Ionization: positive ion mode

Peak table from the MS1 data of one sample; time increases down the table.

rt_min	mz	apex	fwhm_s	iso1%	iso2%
0.72	101.030	1.3e1	2	-	-
0.72	705.796	1.2e1	3	-	-
0.72	216.911	1.1e1	4	-	-
0.73	130.021	2.5e1	4	-	-
0.74	117.948	3.2e1	4	-	-
0.85	120.067	3.8e1	3	-	-
0.86	118.085	3.4e1	3	-	-
0.86	247.060	2.7e1	3	-	-
0.86	285.015	2.2e1	4	-	-
0.86	113.002	1.9e1	3	-	-
0.95	109.029	3.5e1	3	-	-
0.95	432.173	3.2e1	3	-	-
0.95	115.038	3.2e1	3	-	-
0.95	204.090	2.0e1	7	-	-
0.95	189.042	1.9e1	4	-	-
0.95	258.113	1.6e1	4	-	-
0.96	112.050	3.5e1	3	-	-
0.96	136.064	3.0e1	2	-	-
0.96	541.645	3.0e1	3	-	-
0.97	838.135	2.4e1	3	-	-
0.97	797.127	2.4e1	3	-	-
0.99	874.086	3.4e1	3	-	-
0.99	157.008	2.3e1	5	-	-
1.00	116.038	7.2e0	7	-	-
1.01	275.992	3.7e1	6	-	-
1.01	315.926	1.2e1	5	-	-
1.01	306.007	1.9e1	8	-	-
1.02	762.983	7.1e0	3	-	-
1.04	298.989	6.1e0	3	-	-
1.06	531.069	2.4e1	7	-	-
1.06	115.051	7.1e0	5	-	-
1.08	205.955	3.7e1	7	-	-
1.08	337.082	1.4e1	4	-	-
1.09	286.917	1.5e1	6	-	-
1.09	317.970	1.2e1	3	-	-
1.09	219.022	7.0e0	4	-	-
1.10	172.984	1.0e1	5	-	-
1.11	275.988	2.3e1	7	-	-
1.11	394.994	1.7e1	5	-	-
1.11	530.047	1.1e1	3	-	-
1.11	101.023	7.1e0	10	-	-
1.11	143.033	7.1e0	4	-	-
1.12	315.922	1.3e1	5	-	-
1.12	115.042	1.2e1	6	-	-
1.12	145.056	1.0e1	5	-	-
1.12	609.919	5.1e0	5	-	-
1.12	159.950	1.2e1	6	-	-
1.12	398.059	4.1e0	4	-	-
1.13	383.082	2.4e1	4	-	-
1.15	130.051	2.7e1	6	-	-
1.15	143.027	6.1e0	4	-	-
1.16	138.058	8.1e0	5	-	-
1.16	146.095	6.1e0	2	-	-
1.18	203.050	9.1e0	3	-	-
1.21	428.034	6.1e0	3	-	-
1.22	184.998	1.6e1	4	-	-
1.22	114.975	1.1e1	5	-	-
1.22	128.040	5.1e0	5	-	-
1.23	113.965	2.7e1	15	-	-
1.23	142.966	8.1e0	7	-	-
1.24	113.968	2.5e1	5	-	-
1.24	130.970	2.4e1	4	-	-
1.24	143.959	1.5e1	7	-	-
1.24	259.964	1.1e1	5	-	-
1.25	118.945	7.1e0	3	-	-
1.26	247.048	1.4e1	4	-	-
1.26	114.971	1.1e1	4	-	-
1.26	322.073	7.2e0	3	-	-
1.27	297.072	7.1e0	3	-	-
1.28	171.993	5.1e0	5	-	-
1.29	127.042	1.1e1	4	-	-
1.29	173.958	6.1e0	7	-	-
1.30	115.043	2.2e1	3	-	-
1.30	273.986	1.5e1	5	-	-
1.30	259.964	1.3e1	4	-	-
1.31	130.050	2.1e1	5	-	-
1.31	118.949	6.1e0	4	-	-
1.31	102.058	5.3e0	5	-	-
1.33	113.028	1.4e1	3	-	-
1.33	114.971	1.3e1	5	-	-
1.34	158.962	3.4e1	14	-	-
1.34	125.027	1.7e1	5	-	-
1.34	314.981	1.5e1	6	-	-
1.34	135.945	8.1e0	4	-	-
1.34	170.016	5.1e0	4	-	-
1.35	141.018	1.6e1	4	-	-
1.35	115.039	9.5e0	5	-	-
1.36	113.964	2.4e1	6	-	-
1.36	143.032	1.4e1	5	-	-
1.36	186.957	1.3e1	4	-	-
1.37	145.928	8.1e0	4	-	-
1.38	157.011	1.2e1	3	-	-
1.38	118.938	5.1e0	3	-	-
1.40	191.019	1.4e1	3	-	-
1.40	415.928	6.1e0	4	-	-
1.40	273.952	1.7e1	2	-	-
1.40	129.018	1.5e1	4	-	-
1.40	432.963	1.4e1	3	-	-
1.40	324.981	6.4e0	6	-	-
1.41	292.956	5.7e0	3	-	-
1.41	101.032	5.1e0	5	-	-
1.42	246.990	2.4e1	5	-	-
1.42	145.014	1.3e1	5	-	-
1.43	268.958	1.4e1	2	-	-
1.44	104.054	2.9e1	5	-	-
1.44	114.982	1.2e1	4	-	-
1.45	114.966	7.2e0	3	-	-
1.45	117.935	6.1e0	4	-	-
1.45	213.962	1.1e1	4	-	-
1.45	152.069	4.1e0	7	-	-
1.47	461.968	3.3e1	3	-	-
1.47	451.980	2.0e1	5	-	-
1.47	435.005	8.1e0	5	-	-
1.48	244.998	1.5e1	5	-	-
1.48	170.013	1.4e1	5	-	-
1.48	115.046	1.2e1	4	-	-
1.48	171.022	7.0e0	3	-	-
1.49	435.977	2.7e1	3	-	-
1.49	291.955	2.4e1	5	-	-
1.49	395.976	1.9e1	4	-	-
1.49	289.980	1.5e1	5	-	-
1.49	216.015	9.1e0	4	-	-
1.49	114.075	7.1e0	3	-	-
1.49	138.055	5.1e0	5	-	-
1.50	391.982	3.7e1	4	-	-
1.50	682.912	3.6e1	3	-	-
1.50	130.051	3.0e1	6	-	-
1.50	187.113	2.7e1	3	-	-
1.50	193.035	2.3e1	3	-	-
1.50	433.978	2.0e1	4	-	-
1.50	422.999	1.7e1	3	-	-
1.50	653.945	8.1e0	2	-	-
1.50	446.870	3.0e0	5	-	-
1.51	335.950	3.4e1	4	-	-
1.51	104.112	1.0e1	4	-	-
1.52	185.002	1.9e1	3	-	-
1.52	263.016	1.2e1	5	-	-
1.53	130.971	2.8e1	3	-	-
1.54	113.966	3.0e1	3	-	-
1.54	145.925	6.1e0	2	-	-
1.55	104.105	1.3e1	8	-	-
1.55	158.011	1.2e1	4	-	-
1.55	332.149	9.1e0	5	-	-
1.55	112.953	7.1e0	5	-	-
1.55	102.017	6.1e0	5	-	-
1.55	102.095	4.1e0	6	-	-
1.56	130.968	3.3e1	9	-	-
1.57	337.094	2.4e1	6	-	-
1.57	186.958	1.8e1	5	-	-
1.57	153.042	1.7e1	3	-	-
1.57	127.044	7.1e0	3	-	-
1.57	302.908	4.1e0	4	-	-
1.58	113.968	2.6e1	8	-	-
1.58	190.966	2.0e0	3	-	-
1.59	114.970	1.4e1	4	-	-
1.59	644.138	5.1e0	2	-	-
1.59	115.038	5.1e0	6	-	-
1.60	128.955	3.5e1	3	-	-
1.60	111.013	1.1e1	4	-	-
1.62	291.962	1.4e1	2	-	-
1.62	211.968	3.0e1	3	-	-
1.62	125.028	2.0e0	4	-	-
1.63	256.963	2.4e1	6	-	-
1.63	118.936	3.0e0	5	-	-
1.63	110.017	2.0e0	7	-	-
1.64	313.561	4.1e0	4	-	-
1.64	116.067	3.0e0	4	-	-
1.64	101.018	2.7e0	4	-	-
1.65	140.996	7.9e0	3	-	-
1.67	127.036	1.2e1	4	-	-
1.67	516.114	4.1e0	5	-	-
1.67	643.166	2.4e1	6	-	-
1.67	385.094	1.3e1	5	-	-
1.67	278.573	7.1e0	3	-	-
1.67	118.948	4.1e0	4	-	-
1.68	158.003	1.2e1	4	-	-
1.68	193.930	7.1e0	4	-	-
1.68	126.972	5.1e0	6	-	-
1.68	115.046	5.1e0	7	-	-
1.68	154.962	5.1e0	3	-	-
1.69	323.088	2.1e1	8	-	-
1.71	143.038	7.1e0	4	-	-
1.71	135.941	6.1e0	3	-	-
1.72	696.069	9.1e0	4	-	-
1.72	101.968	5.1e0	4	-	-
1.72	281.064	4.1e0	3	-	-
1.73	143.957	2.5e1	15	-	-
1.73	172.055	6.1e0	3	-	-
1.73	102.060	5.1e0	7	-	-
1.73	205.037	3.0e0	5	-	-
1.73	143.963	2.1e1	5	-	-
1.74	385.077	1.3e1	4	-	-
1.75	113.964	3.2e1	13	-	-
1.75	210.929	5.1e0	4	-	-
1.76	102.017	4.1e0	5	-	-
1.76	145.045	3.0e0	4	-	-
1.76	236.934	3.0e0	7	-	-
1.77	112.956	8.1e0	5	-	-
1.77	314.080	3.0e0	5	-	-
1.78	172.063	8.1e0	3	-	-
